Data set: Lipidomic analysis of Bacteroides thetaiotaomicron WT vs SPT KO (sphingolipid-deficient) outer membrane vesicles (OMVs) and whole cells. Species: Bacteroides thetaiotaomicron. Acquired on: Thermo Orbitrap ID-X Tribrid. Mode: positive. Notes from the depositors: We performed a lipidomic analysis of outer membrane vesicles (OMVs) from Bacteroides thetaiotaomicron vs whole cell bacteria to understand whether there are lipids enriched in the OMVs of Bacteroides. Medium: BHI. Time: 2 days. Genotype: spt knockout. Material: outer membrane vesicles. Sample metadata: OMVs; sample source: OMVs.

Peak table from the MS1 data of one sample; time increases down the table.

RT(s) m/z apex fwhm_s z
762 906.848 7.0e4 10 1
762 937.820 6.1e4 8 1
762 733.784 5.2e4 3 -
762 911.804 6.5e4 12 -
762 762.778 5.5e4 9 -
763 550.870 7.3e4 105 -
763 899.804 5.1e4 9 -
763 894.848 5.2e4 6 -
764 532.830 5.6e4 2 -
764 920.711 5.0e4 12 -
765 838.759 5.7e4 5 -
765 971.767 5.3e4 2 -
765 1006.698 5.2e4 4 -
765 449.886 5.2e4 71 -
765 802.788 5.2e4 7 -
765 232.928 1.1e5 5 -
766 938.775 8.8e4 5 -
766 675.787 6.1e4 3 -
766 346.908 1.4e5 150 -
767 943.730 1.7e5 4 1
767 622.800 5.8e4 5 -
767 263.934 5.5e4 88 -
767 665.796 7.5e4 14 -
767 939.778 7.4e4 4 -
767 576.815 5.6e4 23 -
767 712.790 4.9e4 2 -
767 583.823 4.9e4 3 -
768 946.710 6.7e4 20 -
768 457.885 6.6e4 82 -
768 628.795 6.1e4 5 -
768 579.844 5.8e4 39 -
768 764.755 5.6e4 3 -
768 475.837 5.5e4 17 -
768 528.842 5.2e4 4 -
768 733.784 5.0e4 8 -
769 669.787 4.9e4 8 -
769 232.928 1.2e5 3 -
769 897.736 5.1e4 3 -
769 734.800 9.0e4 26 -
769 628.818 4.9e4 2 -
